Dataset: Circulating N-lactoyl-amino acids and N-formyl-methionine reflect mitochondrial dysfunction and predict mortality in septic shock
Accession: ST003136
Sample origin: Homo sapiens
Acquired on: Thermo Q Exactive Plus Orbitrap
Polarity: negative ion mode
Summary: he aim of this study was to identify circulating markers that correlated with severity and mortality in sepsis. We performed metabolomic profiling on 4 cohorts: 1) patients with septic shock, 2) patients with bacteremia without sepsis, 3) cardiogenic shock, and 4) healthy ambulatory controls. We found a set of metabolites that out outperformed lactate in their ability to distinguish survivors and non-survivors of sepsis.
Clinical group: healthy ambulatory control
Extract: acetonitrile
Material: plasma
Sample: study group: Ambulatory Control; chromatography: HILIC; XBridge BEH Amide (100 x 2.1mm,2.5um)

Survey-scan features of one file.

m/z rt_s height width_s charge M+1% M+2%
118.970 301 1.3e5 12 - - -
288.014 301 8.2e4 7 - - -
355.146 301 6.6e4 5 - - -
132.946 301 6.1e4 8 - - -
158.989 301 5.4e4 9 - - -
366.118 302 6.8e5 7 - - -
187.072 302 5.1e5 6 - - -
111.020 302 5.0e5 6 - - -
103.040 302 3.8e5 40 - - -
360.097 302 3.5e5 7 - - -
285.083 302 3.3e5 9 - - -
221.164 302 3.1e5 6 - - -
278.062 302 3.0e5 6 - - -
142.051 302 2.8e5 8 - - -
375.141 302 2.8e5 9 - - -
84.951 302 2.7e5 20 - - -
330.150 302 2.6e5 6 - - -
160.062 302 1.7e5 11 - - -
115.053 302 1.6e5 6 - - -
369.121 302 1.2e5 14 - - -
124.053 302 1.1e5 6 - - -
112.040 302 9.9e4 8 - - -
286.017 302 7.6e4 6 - - -
127.051 302 7.1e4 5 - - -
285.002 302 6.6e4 6 - - -
299.136 303 6.4e5 6 - - -
364.162 303 3.7e5 7 - - -
304.071 303 3.6e5 9 - - -
132.067 303 3.6e5 7 - - -
305.023 303 3.4e5 14 - - -
264.035 303 2.7e5 11 - - -
332.166 303 2.6e5 8 - - -
314.156 303 2.1e5 5 - - -
102.028 303 2.0e5 3 - - -
92.031 303 1.7e5 9 - - -
360.066 303 1.7e5 6 - - -
296.135 303 1.7e5 6 - - -
362.122 303 1.5e5 6 - - -
124.004 303 1.3e5 8 - - -
209.067 303 1.2e5 9 - - -
202.072 303 1.2e5 10 - - -
173.093 303 1.2e5 8 - - -
345.016 303 1.1e5 13 - - -
313.115 303 1.1e5 11 - - -
387.026 303 1.1e5 6 - - -
326.146 303 1.1e5 5 - - -
356.158 303 1.0e5 5 - - -
243.062 303 9.3e4 5 - - -
309.102 303 8.6e4 15 - - -
361.134 303 8.2e4 6 - - -
374.145 303 7.7e4 7 - - -
330.114 303 6.6e4 7 - - -
217.037 304 4.2e5 6 - - -
275.108 304 3.0e5 12 - - -
259.013 304 1.7e5 12 - - -
176.039 304 1.6e5 7 - - -
201.113 304 1.5e5 11 - - -
293.176 304 1.5e5 14 - - -
118.918 304 1.4e5 13 - - -
263.013 304 1.4e5 14 - - -
147.040 304 1.3e5 16 - - -
199.098 304 1.3e5 12 - - -
253.081 304 1.2e5 5 - - -
247.069 304 1.2e5 15 - - -
108.030 304 1.2e5 18 - - -
241.093 304 1.2e5 6 - - -
302.155 304 1.1e5 8 - - -
100.041 304 7.5e4 7 - - -
203.068 304 6.8e4 6 - - -
207.051 304 5.2e4 20 - - -
133.051 306 5.4e5 6 - - -
220.944 306 4.2e5 12 - - -
120.038 306 4.1e5 12 - - -
145.062 306 4.0e5 11 - - -
221.160 306 3.5e5 12 - - -
318.114 306 3.0e5 8 - - -
135.048 306 2.5e5 6 - - -
299.098 306 2.3e5 5 - - -
363.124 306 2.1e5 9 - - -
159.030 306 2.0e5 15 - - -
215.136 306 1.7e5 11 - - -
246.981 306 1.5e5 12 - - -
223.160 306 1.1e5 13 - - -
192.088 306 9.5e4 15 - - -
90.010 306 8.5e4 16 - - -
123.961 306 8.2e4 16 - - -
328.984 306 7.5e4 6 - - -
121.039 306 7.2e4 8 - - -
305.119 307 6.8e5 6 - - -
223.020 307 6.0e5 15 - - -
129.019 307 5.4e5 16 - - -
360.131 307 4.3e5 13 - - -
191.056 307 4.2e5 6 - - -
216.099 307 3.0e5 6 - - -
253.057 307 2.7e5 13 - - -
345.150 307 2.5e5 6 - - -
237.092 307 2.5e5 11 - - -
404.708 307 2.1e5 8 - - -
336.073 307 1.9e5 7 - - -
331.146 307 1.7e5 7 - - -
